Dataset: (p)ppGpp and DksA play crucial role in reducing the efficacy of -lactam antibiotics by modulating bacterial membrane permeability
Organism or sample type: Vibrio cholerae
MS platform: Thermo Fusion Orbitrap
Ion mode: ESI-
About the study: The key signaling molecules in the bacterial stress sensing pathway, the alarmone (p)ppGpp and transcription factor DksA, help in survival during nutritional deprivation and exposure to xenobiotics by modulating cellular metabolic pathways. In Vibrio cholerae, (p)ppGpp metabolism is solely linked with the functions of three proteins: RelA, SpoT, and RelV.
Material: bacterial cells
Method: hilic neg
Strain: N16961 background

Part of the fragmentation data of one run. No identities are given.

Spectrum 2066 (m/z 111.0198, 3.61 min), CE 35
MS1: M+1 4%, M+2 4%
{63.7394, 25},
{75.6357, 23},
{98.5424, 23},
{100.3070, 24},
{111.0194, 100}

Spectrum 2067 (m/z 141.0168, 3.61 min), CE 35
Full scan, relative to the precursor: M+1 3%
{59.0135, 100}

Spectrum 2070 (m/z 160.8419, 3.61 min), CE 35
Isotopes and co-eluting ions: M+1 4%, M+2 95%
{56.0213, 14},
{59.0134, 23},
{73.0939, 14},
{102.9901, 14},
{131.0421, 14},
{132.9356, 16},
{146.1621, 13},
{160.8416, 100}

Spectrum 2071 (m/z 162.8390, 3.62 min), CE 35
{52.7930, 17},
{53.3062, 16},
{55.1365, 14},
{66.6031, 17},
{75.9158, 16},
{77.1061, 14},
{81.2421, 17},
{86.1980, 15},
{89.5770, 16},
{124.4976, 15},
{134.4251, 16},
{147.6298, 15},
{151.3513, 16},
{162.8385, 100}

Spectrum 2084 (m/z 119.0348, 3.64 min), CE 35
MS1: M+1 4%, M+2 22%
{59.0135, 100}

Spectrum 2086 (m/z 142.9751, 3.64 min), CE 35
{59.0135, 100}

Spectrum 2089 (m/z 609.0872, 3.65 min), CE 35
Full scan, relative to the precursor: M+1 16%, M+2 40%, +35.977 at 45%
{135.0307, 35},
{267.0731, 100},
{268.0758, 4},
{341.0055, 17},
{573.1099, 4}

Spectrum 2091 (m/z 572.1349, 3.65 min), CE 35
{135.0308, 36},
{136.0338, 2},
{267.0731, 100},
{268.0768, 22}

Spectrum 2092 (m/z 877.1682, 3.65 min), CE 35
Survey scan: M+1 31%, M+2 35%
{135.0310, 22},
{267.0731, 100},
{268.0767, 2},
{341.0053, 35},
{573.1078, 16},
{617.2233, 2}

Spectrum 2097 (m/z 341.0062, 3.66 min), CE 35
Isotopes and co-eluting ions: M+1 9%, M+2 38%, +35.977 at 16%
{135.0308, 100},
{267.0731, 77},
{268.0765, 3}

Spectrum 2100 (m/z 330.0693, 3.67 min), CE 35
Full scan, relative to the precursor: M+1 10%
{61.9880, 100}

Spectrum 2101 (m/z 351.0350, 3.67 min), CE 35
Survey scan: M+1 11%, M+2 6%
{92.0249, 2},
{135.0308, 100},
{267.0730, 75},
{268.0769, 2}

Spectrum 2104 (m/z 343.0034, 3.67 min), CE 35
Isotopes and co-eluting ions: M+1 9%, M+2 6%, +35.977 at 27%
{58.0034, 2},
{135.0308, 100},
{136.0339, 3},
{182.1000, 2},
{204.8341, 2},
{216.9897, 2},
{249.9279, 2},
{267.0081, 2},
{267.0730, 83},
{268.0759, 2},
{269.0786, 2},
{283.2641, 12}

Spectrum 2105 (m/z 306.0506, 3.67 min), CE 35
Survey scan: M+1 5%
{61.9878, 3},
{108.0196, 4},
{135.0308, 100},
{136.0277, 15},
{136.0340, 62},
{138.0615, 3},
{172.1632, 3},
{173.0590, 3},
{202.1036, 3},
{266.7791, 5},
{267.0732, 21},
{268.0768, 91},
{269.0791, 6},
{270.0798, 5},
{287.9549, 3}

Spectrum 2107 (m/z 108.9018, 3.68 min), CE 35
{50.4924, 92},
{52.9409, 92},
{55.2099, 94},
{63.1271, 93},
{65.6534, 100},
{69.6402, 90}

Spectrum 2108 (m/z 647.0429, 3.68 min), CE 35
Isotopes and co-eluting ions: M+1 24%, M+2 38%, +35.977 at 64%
{108.9014, 4},
{110.8987, 33},
{135.0307, 32},
{267.0731, 100},
{268.0761, 2},
{341.0057, 19},
{343.0019, 9},
{573.1097, 11}

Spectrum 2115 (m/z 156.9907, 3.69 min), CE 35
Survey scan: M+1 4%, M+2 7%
{59.0135, 100}

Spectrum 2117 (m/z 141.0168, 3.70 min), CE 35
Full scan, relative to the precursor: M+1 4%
{59.0135, 100}

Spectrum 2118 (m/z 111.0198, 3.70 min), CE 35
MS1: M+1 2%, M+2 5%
{50.2851, 27},
{55.1133, 31},
{55.3364, 29},
{56.3112, 30},
{57.2748, 32},
{59.1780, 28},
{66.0385, 29},
{68.6368, 37},
{70.6298, 31},
{72.5240, 28},
{93.2634, 29},
{99.7037, 34},
{101.8627, 32},
{111.0194, 100}

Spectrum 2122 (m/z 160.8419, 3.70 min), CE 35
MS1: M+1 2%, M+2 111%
{59.0135, 50},
{61.0176, 18},
{71.9728, 23},
{92.9752, 19},
{94.0279, 24},
{136.1664, 22},
{160.8413, 100}

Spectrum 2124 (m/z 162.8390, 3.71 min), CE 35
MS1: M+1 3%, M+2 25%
{61.9879, 27},
{73.7236, 16},
{75.6011, 17},
{80.2264, 16},
{83.6825, 15},
{91.5462, 15},
{94.7534, 14},
{124.0524, 16},
{162.8387, 100}

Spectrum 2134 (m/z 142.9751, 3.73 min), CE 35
{59.0135, 100}

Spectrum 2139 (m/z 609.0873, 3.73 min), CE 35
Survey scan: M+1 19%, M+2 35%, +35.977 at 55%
{135.0307, 28},
{201.9629, 2},
{267.0732, 100},
{268.0757, 4},
{341.0058, 19},
{458.2488, 2},
{573.1106, 5}

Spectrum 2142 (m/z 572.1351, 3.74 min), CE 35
{135.0308, 35},
{136.0341, 2},
{267.0731, 100},
{268.0767, 26}

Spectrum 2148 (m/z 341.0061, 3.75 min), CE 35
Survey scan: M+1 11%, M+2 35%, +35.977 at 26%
{135.0308, 100},
{267.0731, 78},
{268.0768, 3}

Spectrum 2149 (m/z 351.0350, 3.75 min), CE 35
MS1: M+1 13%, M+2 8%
{92.0249, 2},
{135.0308, 100},
{267.0731, 82},
{268.0763, 4}

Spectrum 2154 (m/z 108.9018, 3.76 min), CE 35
{69.1054, 90},
{70.6407, 92},
{104.8831, 100},
{108.9013, 98}

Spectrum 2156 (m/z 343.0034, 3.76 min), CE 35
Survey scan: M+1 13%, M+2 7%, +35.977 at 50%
{51.0381, 3},
{97.8884, 4},
{108.9014, 6},
{135.0308, 100},
{156.9599, 4},
{162.1531, 4},
{186.1564, 4},
{267.0730, 86},
{283.2640, 20}

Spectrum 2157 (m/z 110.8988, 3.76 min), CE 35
{54.8623, 74},
{55.7572, 71},
{77.9782, 76},
{82.5672, 80},
{83.6373, 77},
{94.1527, 81},
{110.8987, 100}

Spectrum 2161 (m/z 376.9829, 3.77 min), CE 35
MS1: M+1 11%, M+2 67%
{50.9724, 3},
{51.9162, 3},
{86.9477, 3},
{108.9016, 100},
{135.0306, 14},
{140.0735, 3},
{149.9897, 5},
{150.0041, 5},
{267.0733, 24},
{314.3925, 4}

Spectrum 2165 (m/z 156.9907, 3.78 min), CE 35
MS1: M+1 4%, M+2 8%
{59.0135, 100}

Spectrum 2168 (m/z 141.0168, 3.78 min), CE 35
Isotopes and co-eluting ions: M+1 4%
{59.0135, 100}

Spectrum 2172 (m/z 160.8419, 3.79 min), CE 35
{59.0134, 34},
{111.0232, 21},
{135.0959, 20},
{160.8417, 100}

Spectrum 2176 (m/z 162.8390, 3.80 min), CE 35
{61.9879, 45},
{71.0438, 21},
{140.0992, 18},
{160.8462, 21},
{162.8385, 100}

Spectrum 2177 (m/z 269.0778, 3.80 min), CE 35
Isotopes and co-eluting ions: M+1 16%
{54.9612, 10},
{61.8996, 9},
{65.9105, 8},
{108.0613, 10},
{117.0187, 12},
{120.8578, 9},
{135.0308, 100},
{135.0362, 15},
{136.0343, 53},
{137.0352, 19},
{187.7753, 10},
{255.8463, 10},
{269.0792, 26}

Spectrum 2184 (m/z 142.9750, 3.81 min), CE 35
{59.0135, 100}

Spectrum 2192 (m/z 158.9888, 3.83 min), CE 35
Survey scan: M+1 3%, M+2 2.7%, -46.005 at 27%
{52.0160, 2},
{54.0322, 2},
{59.0135, 100},
{60.0167, 2},
{61.0176, 6},
{116.9281, 3},
{141.9396, 2}

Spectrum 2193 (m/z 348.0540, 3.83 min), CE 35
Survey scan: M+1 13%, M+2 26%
{117.0186, 100},
{135.0306, 69},
{273.0715, 54},
{299.0157, 52},
{330.0800, 55},
{336.2233, 63}

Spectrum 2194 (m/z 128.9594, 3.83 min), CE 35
{56.0310, 79},
{59.0132, 100},
{60.0445, 82},
{87.0467, 92},
{105.9494, 79}

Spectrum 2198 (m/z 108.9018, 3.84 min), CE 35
{54.5106, 70},
{56.7455, 73},
{91.3082, 73},
{108.9012, 100}

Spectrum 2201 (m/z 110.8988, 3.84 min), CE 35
{52.2185, 89},
{56.6413, 90},
{59.8877, 99},
{60.5837, 100},
{60.7905, 93},
{73.1859, 84},
{92.5283, 97}

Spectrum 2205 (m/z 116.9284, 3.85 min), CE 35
{73.0292, 100},
{99.0084, 7}

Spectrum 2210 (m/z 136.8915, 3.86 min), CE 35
{61.9879, 20},
{93.0340, 21},
{93.0454, 16},
{99.9252, 37},
{109.9897, 12},
{112.9886, 12},
{136.8912, 100}

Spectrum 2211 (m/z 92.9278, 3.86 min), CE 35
{53.4020, 81},
{65.0140, 98},
{65.6478, 100},
{70.8292, 85},
{75.9946, 92},
{80.4753, 88},
{83.3464, 85}

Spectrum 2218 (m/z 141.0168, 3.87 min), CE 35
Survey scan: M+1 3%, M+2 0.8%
{59.0135, 100}

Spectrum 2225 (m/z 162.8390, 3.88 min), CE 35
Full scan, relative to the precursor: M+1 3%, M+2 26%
{61.9879, 47},
{64.9039, 23},
{90.0071, 22},
{128.1145, 23},
{144.0352, 28},
{162.8384, 100}

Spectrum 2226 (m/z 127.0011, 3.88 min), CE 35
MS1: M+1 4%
{59.0135, 100},
{77.9409, 10},
{81.9073, 9},
{86.9138, 9},
{101.9081, 10}

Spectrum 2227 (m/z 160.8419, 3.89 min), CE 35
{59.0134, 38},
{87.9837, 24},
{128.9111, 25},
{160.8414, 100}

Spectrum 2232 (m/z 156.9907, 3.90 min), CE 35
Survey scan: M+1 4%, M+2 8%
{59.0135, 100}

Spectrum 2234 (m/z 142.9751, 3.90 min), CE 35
{59.0135, 100}

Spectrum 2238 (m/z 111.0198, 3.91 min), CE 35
{51.8808, 25},
{52.9355, 26},
{62.8735, 27},
{65.6711, 25},
{111.0193, 100}

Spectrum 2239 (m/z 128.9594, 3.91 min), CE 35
{57.0341, 100},
{67.2818, 95},
{69.5027, 92},
{112.5741, 91}

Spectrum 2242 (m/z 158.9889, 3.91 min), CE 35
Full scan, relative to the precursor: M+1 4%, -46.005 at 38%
{59.0135, 100},
{60.0168, 2},
{61.0176, 4},
{147.9845, 2}

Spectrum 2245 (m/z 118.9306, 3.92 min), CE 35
{59.0135, 100}

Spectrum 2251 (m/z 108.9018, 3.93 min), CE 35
{52.1126, 87},
{63.7323, 79},
{65.3644, 86},
{68.4019, 94},
{72.3748, 100}

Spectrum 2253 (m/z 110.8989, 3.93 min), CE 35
{57.9523, 87},
{70.0803, 85},
{81.0237, 100}

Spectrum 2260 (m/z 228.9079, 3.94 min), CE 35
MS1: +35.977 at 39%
{60.3026, 33},
{70.1502, 31},
{107.6027, 32},
{112.5171, 33},
{122.4521, 34},
{154.9745, 100},
{186.3283, 35},
{197.7601, 35}

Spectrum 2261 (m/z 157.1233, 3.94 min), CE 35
{59.0135, 100}

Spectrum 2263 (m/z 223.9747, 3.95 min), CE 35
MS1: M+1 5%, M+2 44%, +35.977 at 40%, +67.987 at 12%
{133.0152, 91},
{141.8593, 15},
{144.9830, 15},
{147.9122, 14},
{149.9892, 21},
{150.0040, 21},
{150.0417, 100}

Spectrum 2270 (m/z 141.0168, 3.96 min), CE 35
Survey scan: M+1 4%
{59.0135, 100}
